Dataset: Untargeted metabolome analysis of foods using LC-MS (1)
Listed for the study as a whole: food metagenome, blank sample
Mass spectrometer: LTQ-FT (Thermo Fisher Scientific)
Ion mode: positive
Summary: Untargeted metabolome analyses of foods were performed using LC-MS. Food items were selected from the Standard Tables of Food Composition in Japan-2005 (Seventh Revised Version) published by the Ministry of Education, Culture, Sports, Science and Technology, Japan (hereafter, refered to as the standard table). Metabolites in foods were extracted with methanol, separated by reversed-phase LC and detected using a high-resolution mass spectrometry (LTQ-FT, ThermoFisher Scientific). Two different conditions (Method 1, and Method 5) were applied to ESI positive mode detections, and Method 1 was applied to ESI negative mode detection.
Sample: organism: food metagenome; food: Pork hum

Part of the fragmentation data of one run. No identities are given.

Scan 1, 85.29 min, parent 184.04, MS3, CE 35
85.93:999 124.92:283 166.12:158

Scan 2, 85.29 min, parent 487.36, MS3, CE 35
163.01:46 173.93:113 178.25:73 204.85:45 218.03:43 271.41:170 272.31:473 280.32:52 290.12:999 332.42:59 333.40:436 363.22:53 364.33:68 375.29:94 443.34:45 444.25:750 469.72:149 473.37:179

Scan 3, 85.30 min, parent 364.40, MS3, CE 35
110.94:95 119.21:41 161.84:99 170.30:57 173.02:79 177.18:80 185.01:128 193.19:109 200.94:199 206.25:152 214.91:85 228.06:100 259.95:148 272.35:999 273.22:68 274.44:102 346.56:40

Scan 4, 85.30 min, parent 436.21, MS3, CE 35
282.41:183 374.34:160 392.64:198 393.26:999 417.83:71 418.53:50

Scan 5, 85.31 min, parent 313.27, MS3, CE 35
94.88:83 117.01:45 122.96:79 150.74:125 181.09:388 239.75:41 257.34:999 294.96:58

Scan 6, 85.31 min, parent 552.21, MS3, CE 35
197.22:182 198.99:210 211.22:82 227.06:77 241.88:72 249.52:164 283.26:182 303.31:134 311.32:999 323.06:145 357.13:160 397.61:146 414.36:98 465.28:67 492.56:47 506.34:218 534.34:195

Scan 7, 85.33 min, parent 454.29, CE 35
293.37:52 313.38:360 393.19:45 395.42:66 436.20:999

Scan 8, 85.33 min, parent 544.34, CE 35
184.07:679 526.48:999

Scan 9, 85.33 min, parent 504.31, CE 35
363.30:314 364.39:999 443.61:62 444.57:89 486.42:511 487.35:915

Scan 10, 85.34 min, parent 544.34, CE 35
184.08:999 185.09:171 215.14:70 368.26:53 445.92:62 526.45:963 527.44:819

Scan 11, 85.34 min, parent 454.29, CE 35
275.34:44 293.42:61 311.25:52 313.34:372 314.27:149 325.18:78 394.75:70 395.47:65 436.24:999 437.25:625

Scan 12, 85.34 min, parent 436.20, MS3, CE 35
282.40:76 393.29:999 418.18:183

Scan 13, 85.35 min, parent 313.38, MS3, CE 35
93.09:247 95.02:67 138.77:304 187.25:590 221.15:154 239.18:514 251.42:166 257.26:999 279.44:166

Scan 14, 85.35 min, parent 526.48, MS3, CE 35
157.08:228 175.04:160 181.01:999 189.09:152 237.32:430 257.43:127 269.57:137 287.27:122 467.36:179

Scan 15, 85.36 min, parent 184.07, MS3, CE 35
85.96:999 124.96:225 166.15:90

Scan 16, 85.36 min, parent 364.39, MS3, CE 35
124.12:90 129.08:49 136.09:80 159.07:52 163.14:43 173.01:172 174.15:81 190.01:54 197.16:43 205.00:52 206.13:81 220.12:62 245.85:41 270.10:40 271.27:109 272.25:999 290.34:89

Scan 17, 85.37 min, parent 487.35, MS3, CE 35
152.35:142 231.28:685 272.22:645 290.57:474 333.23:545 433.65:999 443.28:570 444.75:686

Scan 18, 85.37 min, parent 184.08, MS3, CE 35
60.08:132 86.05:999 125.13:85 182.09:165

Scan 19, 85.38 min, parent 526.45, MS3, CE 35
199.53:134 346.20:999 467.31:82

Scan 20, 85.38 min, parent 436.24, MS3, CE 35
154.04:746 282.28:410 313.45:206 393.32:999

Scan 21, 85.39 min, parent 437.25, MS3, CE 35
283.51:504 314.70:150 338.44:249 393.04:574 394.24:999

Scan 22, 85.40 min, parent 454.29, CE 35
313.36:411 393.11:56 395.26:44 436.28:999

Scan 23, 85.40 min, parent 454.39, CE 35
293.26:40 313.41:382 395.34:51 436.20:999

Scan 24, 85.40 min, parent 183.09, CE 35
128.93:118 146.86:436 164.93:999

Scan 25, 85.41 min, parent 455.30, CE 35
157.02:46 167.08:52 191.33:73 209.16:42 241.25:78 255.15:125 269.15:97 275.41:74 283.24:122 293.44:158 297.24:124 311.20:194 313.31:396 314.33:445 325.14:133 339.25:115 395.31:304 396.41:75 436.20:981 437.21:999

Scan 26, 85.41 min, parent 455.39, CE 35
209.17:64 241.09:48 269.04:76 275.24:69 283.13:72 293.42:94 297.30:61 311.18:69 314.36:275 325.34:50 394.21:43 395.21:147 396.37:78 437.18:999

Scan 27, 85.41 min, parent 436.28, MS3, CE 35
136.78:42 313.32:87 393.23:999

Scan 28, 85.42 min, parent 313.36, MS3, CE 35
94.99:485 100.77:90 123.00:376 131.32:86 149.17:401 151.15:207 159.16:85 187.25:299 219.30:390 238.34:95 239.15:344 257.24:999

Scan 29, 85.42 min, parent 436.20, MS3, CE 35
281.99:57 393.14:999 418.27:83

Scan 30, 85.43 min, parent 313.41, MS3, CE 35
94.89:362 123.22:109 149.38:141 150.95:180 164.85:118 181.80:43 191.18:49 239.24:79 245.72:66 257.24:999 287.27:139 295.16:92

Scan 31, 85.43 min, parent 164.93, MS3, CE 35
129.00:254 146.87:999

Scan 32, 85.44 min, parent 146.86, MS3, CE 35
68.95:999 84.94:51 100.90:70

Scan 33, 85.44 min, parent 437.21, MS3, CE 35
338.64:81 385.32:42 393.03:224 394.26:999 419.34:139

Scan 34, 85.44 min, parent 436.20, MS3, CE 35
393.28:999 418.57:320

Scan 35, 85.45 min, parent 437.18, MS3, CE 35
153.85:45 283.01:46 314.64:42 393.09:157 394.19:999 419.43:193

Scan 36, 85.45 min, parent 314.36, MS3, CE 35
94.87:114 110.02:135 111.55:108 141.12:153 166.12:152 240.28:224 257.37:536 258.44:999

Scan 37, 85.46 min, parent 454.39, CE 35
275.20:59 313.30:415 393.18:58 395.20:51 436.28:999

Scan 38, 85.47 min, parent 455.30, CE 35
162.94:50 191.17:77 195.03:70 209.23:51 227.10:67 241.28:179 255.18:121 269.09:185 275.29:147 283.29:204 284.30:78 293.42:325 297.28:140 311.15:265 313.38:290 314.30:262 325.29:201 339.28:113 395.22:483 396.20:61 436.23:575 437.24:999

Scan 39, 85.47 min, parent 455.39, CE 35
167.26:48 191.18:61 241.12:78 255.02:117 269.16:78 275.24:138 276.35:48 283.17:171 293.32:234 294.38:61 297.23:88 298.17:55 311.18:152 313.30:76 314.36:395 325.15:120 326.18:58 339.14:132 393.95:73 395.23:280 396.22:54 437.11:999

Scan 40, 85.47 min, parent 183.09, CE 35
128.93:112 146.94:482 164.97:999

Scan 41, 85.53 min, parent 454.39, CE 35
282.97:44 293.33:43 313.39:422 325.26:44 395.43:98 436.18:999

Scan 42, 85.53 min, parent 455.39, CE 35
157.15:42 163.22:42 209.10:44 227.15:51 241.07:62 255.14:91 269.14:118 275.30:93 283.11:105 284.22:46 293.44:146 294.35:60 297.18:146 311.28:140 313.34:55 314.41:349 325.21:102 339.10:73 394.43:48 395.25:288 396.40:89 437.18:999

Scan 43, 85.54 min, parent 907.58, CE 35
313.31:179 393.19:70 436.12:218 454.18:999 749.35:85 889.52:142

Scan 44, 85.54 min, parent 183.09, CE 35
128.91:85 146.86:475 164.98:999

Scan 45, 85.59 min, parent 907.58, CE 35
313.36:139 436.29:202 454.31:999 889.37:47

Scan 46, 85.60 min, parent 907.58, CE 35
313.31:162 393.31:81 436.39:224 437.37:162 454.20:999 455.33:614 517.84:47 552.45:69 648.68:51 889.31:61 890.10:49

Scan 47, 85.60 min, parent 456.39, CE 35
228.05:83 242.15:80 256.14:121 275.32:69 276.39:151 283.17:137 284.18:106 293.55:88 294.41:194 295.42:91 297.32:61 298.27:210 299.36:66 312.22:182 313.19:166 315.31:417 325.29:108 326.10:106 340.30:78 395.49:91 396.35:422 438.19:999

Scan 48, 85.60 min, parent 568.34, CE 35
184.04:102 454.11:62 550.49:999

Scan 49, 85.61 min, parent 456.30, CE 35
255.29:104 256.15:81 269.07:77 270.17:159 275.41:74 276.35:157 283.27:139 284.32:114 293.12:98 294.34:256 298.26:122 312.30:259 313.50:94 314.39:420 315.42:221 325.46:71 326.24:98 340.24:133 395.35:76 396.38:379 437.12:999 438.31:587

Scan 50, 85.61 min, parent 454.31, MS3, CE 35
168.32:58 313.46:353 344.41:77 436.33:999

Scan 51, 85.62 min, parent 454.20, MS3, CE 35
203.99:177 245.71:68 282.69:329 313.30:755 436.20:999 442.24:166

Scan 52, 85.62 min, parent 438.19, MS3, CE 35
199.83:81 315.48:415 340.65:123 393.43:322 394.14:292 395.07:999 420.11:211

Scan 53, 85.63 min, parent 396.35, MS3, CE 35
167.09:230 200.15:397 242.28:999 256.13:176 268.90:274 298.36:212 325.44:140 326.30:217 391.53:375

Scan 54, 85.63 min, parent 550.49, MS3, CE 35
175.30:56 199.11:41 205.39:131 211.17:52 237.74:158 355.23:45 367.47:87 491.25:999

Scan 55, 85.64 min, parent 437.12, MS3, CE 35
283.01:323 393.31:457 394.21:999 419.54:112

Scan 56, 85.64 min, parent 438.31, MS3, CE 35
161.59:82 272.20:92 325.41:124 348.70:115 395.08:999

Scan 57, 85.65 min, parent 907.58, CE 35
313.00:140 393.14:84 436.29:129 454.23:999

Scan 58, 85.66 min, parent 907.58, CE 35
313.31:173 314.45:71 436.33:265 437.38:242 454.29:999 455.23:663 749.44:94 846.96:50 872.45:51 889.87:87

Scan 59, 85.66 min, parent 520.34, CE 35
184.04:956 502.53:999

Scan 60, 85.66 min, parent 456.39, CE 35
241.21:167 242.23:172 255.28:162 269.11:184 270.25:210 276.13:139 283.16:178 284.18:385 293.67:207 294.49:261 298.21:258 311.23:150 312.30:266 313.43:150 314.48:125 315.37:533 326.29:130 340.35:172 395.27:154 396.42:414 437.60:129 438.31:999

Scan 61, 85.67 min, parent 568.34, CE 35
183.99:92 550.50:999

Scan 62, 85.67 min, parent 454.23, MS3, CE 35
313.33:504 326.52:72 393.21:218 436.26:999

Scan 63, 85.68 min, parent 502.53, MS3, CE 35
240.17:47 443.36:999
